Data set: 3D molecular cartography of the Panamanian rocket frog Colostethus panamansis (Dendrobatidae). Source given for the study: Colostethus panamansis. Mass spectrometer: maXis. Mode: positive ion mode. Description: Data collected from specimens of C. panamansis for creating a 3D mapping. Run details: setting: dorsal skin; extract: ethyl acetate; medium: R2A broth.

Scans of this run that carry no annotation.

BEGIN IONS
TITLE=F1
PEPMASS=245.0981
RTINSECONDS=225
139.0698 100
209.0862 62
181.0841 40
167.0693 30
111.0778 12
110.0883 11
199.0950 10
155.1034 10
157.0807 10
139.1463 10
97.0503 9
135.0730 9
98.0590 9
169.1148 9
113.1497 9
116.0815 9
232.1821 9
156.1266 8
126.1042 8
138.0766 8
138.0938 8
117.0910 8
110.0728 7
130.0613 7
161.0984 7
158.1070 7
165.1225 7
228.1606 7
END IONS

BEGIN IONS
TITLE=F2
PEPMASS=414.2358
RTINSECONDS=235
189.1135 100
286.1809 76
155.1060 20
287.1862 15
211.1352 14
244.1644 13
268.1777 12
127.1056 10
245.1828 9
101.0841 9
213.1181 8
301.1999 7
255.1491 7
322.1913 7
142.0660 7
124.0973 7
226.1526 7
335.0411 7
330.2374 7
171.0953 6
270.1975 6
175.1497 6
236.1330 6
166.1497 6
222.1502 6
305.2018 6
166.0637 6
136.0537 6
END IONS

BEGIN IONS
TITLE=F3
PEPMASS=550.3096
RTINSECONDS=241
514.3138 100
209.1554 66
496.2957 53
304.2058 40
515.3089 38
497.2998 29
334.2177 29
532.3253 28
478.2874 24
436.2682 23
179.1409 22
353.2414 17
394.2539 14
412.2791 12
238.1912 11
533.3344 11
257.2073 11
207.1423 11
448.2663 11
516.3278 10
210.2110 10
292.2054 10
268.2003 9
225.1535 9
467.3174 9
548.3393 9
240.1172 8
454.2691 8
END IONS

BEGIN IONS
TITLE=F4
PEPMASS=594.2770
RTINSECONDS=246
189.1120 100
237.1182 29
299.1273 13
281.1224 12
352.1738 11
322.1546 11
180.0863 11
251.1039 11
510.2446 10
218.0952 10
540.2637 9
219.1065 9
255.1304 9
525.6382 8
388.1804 8
259.1370 8
450.2570 8
510.2772 7
478.7828 7
150.0737 7
128.0849 7
525.2567 7
261.1638 7
186.0786 7
542.3331 7
508.2691 6
513.9656 6
138.0742 6
END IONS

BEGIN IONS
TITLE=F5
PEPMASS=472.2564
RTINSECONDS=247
187.0921 100
343.2191 93
280.1701 76
129.1212 72
436.2591 69
256.1093 67
268.1758 64
130.0658 60
170.0648 60
244.1264 57
240.1790 56
312.1450 55
342.2237 52
181.1230 50
259.1320 50
189.1128 50
402.2333 50
152.1010 49
378.1921 48
388.2346 47
148.0735 46
244.1687 44
359.1960 44
422.7583 43
291.1711 42
167.0830 42
305.1924 42
140.0882 42
END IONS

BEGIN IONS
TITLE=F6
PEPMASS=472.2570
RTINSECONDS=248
268.1783 100
205.1113 73
343.2184 41
291.1071 33
251.1591 29
308.1715 29
291.1783 28
240.1792 27
133.0798 25
244.1581 25
187.0919 25
266.1528 25
209.1180 24
208.0849 24
344.2234 23
95.0622 21
181.1166 21
152.1048 21
386.1566 20
388.2358 20
208.1359 20
158.1200 19
245.1580 18
187.1619 18
184.1424 18
102.0671 17
339.1624 17
343.7239 17
END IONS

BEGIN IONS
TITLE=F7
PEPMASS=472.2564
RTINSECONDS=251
343.2213 100
251.1503 78
205.1107 64
268.1807 52
209.1230 50
170.0691 49
240.1805 41
187.0989 38
148.0810 36
344.2194 36
226.1495 32
308.1828 26
206.1178 26
269.1807 26
115.1018 26
215.1418 25
187.1392 24
180.1021 24
181.1212 24
130.0720 23
388.2406 21
223.1498 21
112.1016 20
152.0974 20
182.1193 19
227.0950 19
233.1308 18
291.1727 17
END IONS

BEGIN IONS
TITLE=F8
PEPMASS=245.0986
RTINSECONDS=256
113.0500 100
96.0217 32
95.0367 11
123.1311 7
116.0791 7
158.1237 7
184.1064 6
99.0642 6
97.0477 6
110.0693 6
226.2551 6
115.0523 6
154.9578 5
127.9186 5
149.1116 5
END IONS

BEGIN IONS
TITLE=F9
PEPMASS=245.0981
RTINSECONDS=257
113.0509 100
96.0202 17
114.0531 13
99.0724 8
231.0303 4
208.1646 3
136.1026 3
127.0649 3
171.0380 3
153.0412 2
108.0609 2
END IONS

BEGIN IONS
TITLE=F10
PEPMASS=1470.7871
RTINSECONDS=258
392.9700 100
294.9785 95
196.9890 80
490.9604 79
588.9498 54
686.9475 30
784.9351 20
882.9272 14
980.9052 7
198.9910 6
492.9760 5
1078.9075 5
296.9771 4
641.8623 4
1372.8895 4
688.9756 4
630.2551 4
837.8521 4
489.3463 4
1126.5708 4
590.9638 3
716.6608 3
785.9314 3
883.2893 3
98.9975 3
394.9928 3
983.9492 3
312.0040 3
END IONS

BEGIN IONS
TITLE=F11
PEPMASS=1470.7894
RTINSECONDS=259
392.9701 100
294.9795 89
490.9572 75
196.9879 54
588.9500 54
686.9454 35
784.9416 20
882.9225 15
980.9122 8
261.0720 5
590.9671 5
180.0732 5
245.1105 5
441.0847 5
279.0805 4
98.9960 4
492.9624 4
394.9814 4
594.3152 4
1078.9109 4
297.9730 4
1109.5331 4
1276.8905 3
881.9737 3
688.9362 3
668.2595 3
591.6685 3
349.1211 3
END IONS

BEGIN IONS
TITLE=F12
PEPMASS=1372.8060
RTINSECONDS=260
392.9702 100
196.9879 78
294.9785 76
490.9567 69
588.9507 35
686.9338 17
784.9340 11
98.9965 9
590.9523 8
882.9248 6
980.9382 5
393.9665 4
492.9758 4
246.1117 4
441.0966 4
543.8899 3
526.1348 3
343.1028 3
392.2158 3
589.0752 3
589.9565 3
377.0793 3
1176.8633 3
295.0602 3
517.2941 3
981.2560 3
395.9764 2
899.9555 2
END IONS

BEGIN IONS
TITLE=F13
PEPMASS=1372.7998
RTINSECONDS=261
392.9693 100
294.9781 94
490.9606 88
196.9894 81
588.9576 58
686.9463 34
784.9376 14
98.9967 6
882.9314 6
245.1108 5
590.9714 4
818.7419 4
980.9285 3
343.1035 3
438.7204 3
981.0110 3
626.9097 3
689.9977 3
593.3169 3
491.9566 3
690.9690 3
613.3522 3
935.5171 3
492.9704 3
492.2945 2
801.9694 2
982.9665 2
835.4722 2
END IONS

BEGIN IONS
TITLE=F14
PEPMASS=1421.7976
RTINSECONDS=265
196.9894 100
294.9787 84
392.9663 62
490.9568 48
588.9513 44
784.9297 19
686.9462 15
882.9266 11
98.9974 11
492.9639 7
980.9390 6
441.0885 6
980.8735 6
688.9595 5
191.0966 4
605.9698 4
1078.9106 4
201.1038 3
1176.9026 3
641.8477 3
394.9753 3
117.0169 3
295.0620 3
637.0681 3
544.7237 3
444.3402 3
884.9284 3
400.9529 3
END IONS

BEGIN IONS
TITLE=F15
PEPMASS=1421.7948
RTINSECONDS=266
196.9870 100
294.9792 89
392.9688 67
490.9630 59
588.9489 55
686.9449 31
784.9290 30
882.9232 18
980.9098 11
590.9470 10
441.0921 7
343.0986 6
1176.8693 6
688.9481 5
491.9606 5
1078.8806 5
702.3005 5
492.9584 5
1274.8832 5
690.7378 4
491.0249 4
292.2056 4
884.9158 4
588.8945 4
596.9580 4
739.8577 4
539.0758 4
393.1148 4
END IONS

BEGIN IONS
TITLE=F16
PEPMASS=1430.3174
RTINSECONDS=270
196.9902 100
294.9788 54
588.9421 33
490.9622 32
392.9681 28
214.0185 16
686.9415 14
703.9781 14
507.9872 14
784.9271 14
414.9555 12
899.9562 11
312.0108 10
605.9817 10
98.9972 10
708.9016 9
698.8121 8
801.9603 8
1002.9262 8
116.0039 7
489.7978 7
198.1172 6
409.9926 6
445.9019 6
1095.9518 6
806.9368 6
500.1522 5
808.9216 5
END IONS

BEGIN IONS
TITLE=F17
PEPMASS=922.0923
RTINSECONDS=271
430.9223 100
350.9436 50
332.9370 24
218.9710 20
368.9590 15
528.9180 15
196.9863 14
335.7122 12
234.9593 11
330.7252 11
445.8974 11
430.7597 11
338.9560 10
142.9732 10
286.7218 10
329.6992 10
414.2200 9
284.2003 9
448.9486 9
529.8394 9
674.8886 9
625.8771 9
560.8364 8
136.9570 8
569.0678 8
431.9182 8
329.1859 7
99.0030 7
END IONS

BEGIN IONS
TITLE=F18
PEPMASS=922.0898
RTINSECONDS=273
430.9201 100
350.9465 57
332.9384 19
234.9525 19
528.9078 17
448.9329 13
416.9232 11
218.9753 10
387.7327 9
434.0173 8
674.4124 8
532.0258 8
577.3867 7
580.3040 7
425.2847 7
619.9129 6
436.9129 6
533.2997 6
823.5403 6
703.4315 6
347.8960 6
530.1673 5
END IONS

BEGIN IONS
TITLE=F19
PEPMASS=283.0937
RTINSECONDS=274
185.1198 100
111.1088 36
139.1048 33
186.1151 16
157.1205 16
167.1046 10
170.0889 9
142.0193 8
267.3097 7
168.1182 6
143.1014 6
173.1196 6
267.9333 5
158.0993 5
140.1074 5
161.0822 5
220.9534 5
END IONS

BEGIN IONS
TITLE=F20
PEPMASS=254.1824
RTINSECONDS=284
195.1391 100
167.1405 78
194.1552 38
168.1449 19
196.1383 18
125.0897 17
166.1650 11
238.9623 8
98.0708 8
151.1038 7
176.9824 7
167.0707 6
112.1019 6
99.0806 6
107.0961 6
119.0819 5
197.1055 5
97.0902 5
220.1278 5
220.1555 4
95.9593 4
END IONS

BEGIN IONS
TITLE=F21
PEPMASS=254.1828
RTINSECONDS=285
195.1396 100
167.1422 49
194.1560 26
196.1433 22
125.0878 8
166.1588 7
168.1444 7
98.0737 5
112.1037 3
237.1705 3
220.1419 3
176.9829 3
177.1269 3
114.1418 3
186.1284 3
95.9738 2
225.1554 2
154.1031 2
138.9530 2
169.1424 2
212.1837 2
97.0866 2
210.1794 2
END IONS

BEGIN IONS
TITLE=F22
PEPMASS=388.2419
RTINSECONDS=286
179.1417 100
209.1569 92
238.1884 63
304.2102 61
207.1414 45
334.2195 22
370.2478 14
226.1894 12
305.2089 10
352.2332 10
181.1633 7
208.1474 7
180.1461 6
125.0888 6
153.0836 5
185.1182 5
292.2071 5
227.1822 4
239.1957 4
149.0393 4
353.2491 3
189.1304 3
154.0898 3
147.1445 3
210.1656 3
316.2091 3
136.0752 3
137.0872 3
END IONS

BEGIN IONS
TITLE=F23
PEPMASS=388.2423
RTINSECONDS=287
179.1430 100
304.2073 86
207.1415 69
238.1893 57
209.1576 44
334.2203 19
352.2352 15
125.0876 12
305.2081 12
370.2497 11
210.1605 11
180.1497 8
226.1870 7
181.1627 6
316.2092 6
335.2318 5
268.1982 5
208.1443 5
194.1474 3
111.0888 3
130.0711 3
239.1910 3
136.0398 3
271.1801 3
172.0741 3
211.1644 3
296.2039 3
113.1229 3
END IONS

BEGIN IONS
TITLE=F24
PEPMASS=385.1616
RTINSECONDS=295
179.1427 100
304.2100 98
209.1581 80
207.1412 54
136.0812 24
238.1900 24
134.0475 21
334.2197 13
125.0864 13
268.2019 11
370.2516 11
352.2401 9
316.2152 8
181.1613 7
285.9442 6
226.1834 6
169.0754 5
111.0572 5
154.0985 5
184.1008 5
127.0588 5
96.0594 4
153.0831 4
137.0994 4
315.2317 4
249.1896 4
110.0754 4
192.1309 4
END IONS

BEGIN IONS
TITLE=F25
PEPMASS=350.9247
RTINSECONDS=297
270.9657 100
252.9527 45
190.9897 44
154.9620 23
234.9439 17
136.9505 11
288.9851 11
211.1391 9
138.0869 8
173.1482 7
187.9417 7
183.1317 6
326.7012 6
106.0614 6
257.2034 6
209.0111 6
200.1324 5
289.1467 5
215.1744 5
159.1310 5
332.9508 5
156.0998 4
181.1214 4
233.1486 4
344.7061 4
330.9588 4
99.0030 4
202.1595 4
END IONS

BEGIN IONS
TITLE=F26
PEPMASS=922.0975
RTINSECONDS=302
445.8791 100
430.9088 77
350.9401 65
480.3244 65
435.0521 61
338.9444 56
435.7102 53
529.2438 53
243.1625 52
98.9963 51
425.2233 49
201.1169 47
563.0044 47
546.2569 46
533.2305 46
357.2997 45
753.7944 45
574.3502 44
489.2610 42
581.2152 41
316.0712 41
382.1665 41
468.8716 41
530.2697 40
665.2681 38
889.0876 38
512.7787 37
524.2714 37
END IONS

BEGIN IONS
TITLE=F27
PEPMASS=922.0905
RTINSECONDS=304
430.9160 100
435.0438 76
388.7200 72
333.9832 64
790.1132 62
445.9029 57
526.1917 56
430.8013 55
284.1552 52
471.2748 52
350.9412 50
587.3281 46
350.8999 46
732.4412 44
223.1019 43
617.4157 42
225.0502 42
414.2539 42
483.7393 42
532.3152 41
376.8797 39
294.9911 39
207.1176 38
365.9127 38
281.1077 38
479.2551 38
651.4068 37
835.4598 37
END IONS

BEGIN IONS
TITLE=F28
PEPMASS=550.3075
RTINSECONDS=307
514.3112 100
209.1582 41
304.2071 23
515.3124 21
532.3349 20
394.2483 16
497.3018 15
496.3008 14
533.3466 14
334.2259 14
370.2513 13
412.2626 13
516.3224 13
207.1460 12
414.2708 11
210.1556 11
295.6766 9
498.3329 9
353.2425 8
255.1667 8
292.2075 8
438.2900 8
436.2740 8
499.2820 8
198.0829 8
288.3296 8
343.6973 8
402.2097 7
END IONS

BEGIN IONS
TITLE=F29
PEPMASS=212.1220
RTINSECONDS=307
125.0890 100
195.1026 23
153.0846 21
126.0918 18
202.9989 10
192.0946 9
184.0420 6
183.1733 5
128.0658 5
175.9476 5
114.0725 4
END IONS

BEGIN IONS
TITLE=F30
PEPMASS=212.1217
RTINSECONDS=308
125.0877 100
153.0817 15
195.1035 12
192.0922 6
136.9492 6
125.0608 5
190.9881 5
126.0926 5
184.9801 3
114.1034 3
154.9586 3
164.0884 3
136.0823 3
194.9593 3
96.0516 3
110.1094 3
183.9611 3
167.1040 3
167.0401 3
110.0773 3
166.9621 3
150.0422 3
124.0947 3
130.9976 3
196.1138 2
166.1173 2
202.9889 2
END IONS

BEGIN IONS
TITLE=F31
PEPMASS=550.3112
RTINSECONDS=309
514.3134 100
209.1575 79
515.3137 43
304.2076 32
207.1387 29
179.1425 21
412.2707 20
436.2633 19
370.2359 19
496.3024 17
497.3327 15
532.3258 15
334.2314 15
305.2075 12
396.2639 11
210.1585 11
400.2495 10
516.3242 10
353.2524 10
459.9421 10
424.2541 10
517.3328 10
533.3217 9
238.1908 9
511.8035 9
111.0655 9
534.3355 9
513.7704 9
END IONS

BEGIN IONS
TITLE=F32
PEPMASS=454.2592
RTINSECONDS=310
245.1643 100
370.2283 80
273.1618 34
400.2414 25
275.1794 18
276.1790 16
136.0961 14
371.2351 14
418.2526 13
246.1665 11
286.1869 11
189.1125 10
353.1938 10
382.2238 9
372.2502 9
304.2102 8
191.1072 7
401.2415 7
260.1359 7
169.1118 7
171.1066 6
217.1628 6
292.2064 6
195.1004 6
153.0873 6
436.2684 6
288.1915 6
419.2737 6
END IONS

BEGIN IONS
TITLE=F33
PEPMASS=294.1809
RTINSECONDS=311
230.1702 100
258.1699 44
98.1107 27
212.1597 21
116.1224 19
231.1790 16
144.1222 16
164.1307 12
210.1417 11
98.9968 11
138.0714 7
144.0835 6
107.0967 6
128.0632 6
96.0605 6
143.1496 6
129.0675 6
98.0732 5
206.1048 5
276.1798 5
239.1301 5
164.0908 5
141.1225 5
257.0808 5
156.1267 5
169.1221 5
165.1347 5
194.1396 5
END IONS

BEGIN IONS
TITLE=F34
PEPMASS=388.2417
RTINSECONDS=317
179.1424 100
304.2093 82
209.1573 53
207.1445 48
334.2194 15
210.1600 12
370.2477 11
352.2328 9
226.1834 9
305.2140 8
208.1467 7
125.0864 7
335.2201 6
306.2068 6
180.1470 6
316.2079 5
219.0350 5
97.0420 5
181.1654 5
205.1235 4
238.1903 4
227.1838 4
174.0602 3
227.0990 3
111.0635 3
116.0870 3
174.1095 3
215.1486 3
END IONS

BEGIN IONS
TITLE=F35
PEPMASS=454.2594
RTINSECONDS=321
370.2289 100
245.1629 91
275.1776 42
273.1603 38
400.2428 27
418.2576 16
292.2026 14
371.2272 13
246.1692 13
382.2248 11
136.0932 11
202.1518 9
436.2711 9
401.2474 8
235.1357 6
372.2327 6
274.1534 6
150.1087 6
247.1690 5
146.0798 5
171.0982 5
191.1045 4
129.1175 4
185.1194 4
265.1631 4
276.1796 4
143.0996 4
334.2305 4
END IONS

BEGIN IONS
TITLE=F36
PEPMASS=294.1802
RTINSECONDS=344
230.1687 100
276.1822 38
212.1577 38
258.1701 31
231.1767 23
168.1218 18
246.1723 16
128.1255 15
161.0985 13
164.1304 12
277.1880 12
233.0907 10
133.0470 10
289.1704 9
127.0559 9
97.0430 8
138.0750 8
188.1298 8
245.2059 8
208.0869 8
210.9745 8
147.0750 8
167.1076 8
182.1500 8
194.0049 8
216.1493 8
132.0970 7
127.9685 7
END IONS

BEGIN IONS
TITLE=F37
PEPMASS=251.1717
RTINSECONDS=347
110.0866 100
178.1583 39
166.0842 13
223.1876 9
138.0871 8
234.1622 7
111.0906 5
179.1630 5
206.1576 4
190.1599 4
249.1732 4
235.1582 3
150.0845 3
224.1916 3
233.1699 2
178.1290 2
191.1599 2
END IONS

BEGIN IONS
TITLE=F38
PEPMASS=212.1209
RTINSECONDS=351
125.0884 100
195.1041 37
126.0940 13
153.0884 13
116.0869 9
166.9644 7
196.1161 7
184.9845 6
98.9884 4
114.0895 4
105.0450 4
170.0893 4
151.0612 3
167.9758 3
114.1214 3
151.1401 3
182.0681 3
154.0926 3
207.9759 3
138.9812 3
140.0994 2
167.0253 2
196.7882 2
END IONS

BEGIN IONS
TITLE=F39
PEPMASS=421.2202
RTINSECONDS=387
337.1873 100
164.1296 37
291.1751 35
230.1716 31
305.2002 30
339.2080 25
338.1983 24
128.0907 16
194.1470 16
367.2032 16
165.1280 15
136.0793 15
349.1859 15
168.1348 15
199.1364 14
387.2334 13
197.1282 13
321.1877 12
369.2236 12
166.1319 12
244.1568 12
158.1187 11
213.1338 11
129.1193 11
231.1819 11
248.0366 10
196.1213 10
174.1155 10
END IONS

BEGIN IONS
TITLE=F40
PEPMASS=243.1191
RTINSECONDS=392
197.1196 100
225.1167 33
198.1250 22
141.0858 21
226.1208 7
132.0845 6
108.0919 4
114.0684 4
98.0676 3
113.0857 3
143.1360 3
151.0664 3
241.1634 3
142.0813 2
179.1037 2
197.1597 2
153.0979 2
169.0868 2
207.1065 2
111.0680 2
169.1162 2
123.0773 2
112.1044 2
151.1127 2
192.0132 2
186.1527 2
END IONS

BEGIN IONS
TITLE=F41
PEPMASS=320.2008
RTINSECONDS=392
261.1613 100
233.1615 25
136.0945 16
262.1587 15
158.1208 14
98.0719 11
255.1772 11
300.1026 11
216.1359 10
228.1628 9
234.1723 9
142.1450 8
155.0959 8
102.0757 8
188.1515 8
178.0901 8
130.0717 7
221.9980 7
174.1166 7
112.1093 7
315.2149 7
305.0880 7
291.1623 7
317.1143 7
129.1177 7
175.1413 7
271.1808 6
199.0594 6
END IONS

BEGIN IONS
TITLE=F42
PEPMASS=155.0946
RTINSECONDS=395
127.1047 100
99.1061 34
153.0896 7
138.0732 7
110.0750 6
98.0712 6
109.0807 6
100.1094 5
127.1345 5
END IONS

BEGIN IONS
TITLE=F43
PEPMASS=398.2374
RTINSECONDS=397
225.1193 100
243.1337 29
155.0986 12
226.1236 10
317.1261 7
132.0833 7
191.1504 6
145.0961 6
275.1586 6
223.1887 6
246.1696 6
338.2463 6
193.0640 5
262.0715 5
235.1517 5
99.0037 5
234.0216 5
197.1178 5
185.8738 5
141.0857 5
194.1157 5
150.1104 5
127.0626 5
282.2010 5
142.0825 4
244.1307 4
179.0979 4
196.1915 4
END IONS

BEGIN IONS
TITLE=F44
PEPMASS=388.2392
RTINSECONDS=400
209.1571 100
179.1430 80
304.2094 75
306.2217 59
181.1589 38
207.1408 36
238.1872 33
211.1705 31
334.2257 27
336.2368 24
305.2113 18
307.2275 15
141.1201 14
210.1609 14
125.0852 11
127.1030 10
124.0994 10
183.1770 8
354.2515 8
130.0721 7
191.1371 7
136.0825 7
234.1710 7
113.0894 6
370.2583 6
142.1278 6
211.2619 6
270.2122 6
END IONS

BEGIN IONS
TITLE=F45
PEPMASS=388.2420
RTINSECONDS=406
304.2081 100
209.1588 85
179.1418 63
207.1420 49
306.2225 49
211.1736 33
238.1865 26
181.1588 23
354.2462 16
305.2146 11
336.2396 10
183.1725 10
352.2377 7
210.1608 7
212.1777 7
136.0849 7
307.2424 7
370.2452 6
98.0782 6
164.1370 6
125.0914 6
181.1926 6
128.0893 6
268.2055 6
334.2224 6
216.0898 6
273.1837 6
182.1593 5
END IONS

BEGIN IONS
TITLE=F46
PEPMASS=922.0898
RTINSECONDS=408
155.1024 100
752.9405 30
450.9899 29
397.9660 28
685.9935 28
286.2183 27
356.1862 26
415.1781 26
740.4559 26
137.1551 25
581.0889 24
590.3376 24
511.1526 24
171.1067 24
884.1384 23
586.3032 23
254.1971 23
283.0489 23
418.1569 23
464.2765 23
538.9520 23
452.9150 22
562.7949 22
468.1271 22
657.2728 22
434.0106 22
END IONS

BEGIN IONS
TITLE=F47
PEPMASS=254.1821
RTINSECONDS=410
195.1401 100
125.0893 19
167.1364 13
196.1388 10
155.1032 8
194.1588 8
237.1690 7
99.0807 5
197.1447 5
98.0733 5
168.1421 5
147.1030 4
107.1002 4
239.0599 4
153.0374 4
166.1642 3
139.1187 3
211.1691 3
155.0217 3
193.1471 3
224.1899 3
153.0891 3
121.0920 3
END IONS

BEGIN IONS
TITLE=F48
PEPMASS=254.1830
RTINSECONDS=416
195.1407 100
167.1420 20
196.1451 11
125.0887 8
98.0725 5
194.1583 3
168.1402 3
END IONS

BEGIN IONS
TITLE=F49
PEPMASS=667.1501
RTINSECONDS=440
622.1196 100
540.0969 19
456.0550 11
623.1332 10
559.6599 8
630.0961 7
233.1226 7
394.0275 6
591.8268 6
623.1003 6
180.0997 6
348.1218 6
508.5616 6
541.6564 6
344.2494 6
665.4478 6
266.0701 6
511.2038 6
455.9619 5
262.9332 5
290.1370 5
370.1010 5
649.4913 5
569.2419 5
225.1486 5
585.3326 5
372.9822 5
446.3351 5
END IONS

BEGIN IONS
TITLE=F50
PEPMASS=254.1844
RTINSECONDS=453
195.1420 100
197.1555 44
136.0831 42
169.1586 30
152.1265 25
196.1426 24
125.0887 20
127.1044 18
167.1420 15
98.0791 14
222.1545 13
154.0935 9
194.2093 8
178.1111 8
108.0609 8
100.0829 8
114.0714 8
161.0596 7
198.1357 7
109.0712 7
194.1657 7
208.1303 6
153.0916 6
166.1583 6
119.0490 6
207.1000 6
113.1214 6
152.0358 6
END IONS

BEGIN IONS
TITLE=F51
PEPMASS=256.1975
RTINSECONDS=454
197.1556 100
195.1402 56
169.1566 36
196.1404 13
98.0738 13
254.2053 10
124.1289 9
198.1603 9
152.1281 9
179.0122 8
138.1086 8
237.1736 7
166.9707 7
144.0905 7
209.0952 7
125.0922 7
168.1793 7
196.1765 6
112.0880 6
240.2008 6
163.1589 6
170.1696 6
196.0990 6
167.1448 6
166.1138 6
195.1082 6
142.0868 5
196.9969 5
END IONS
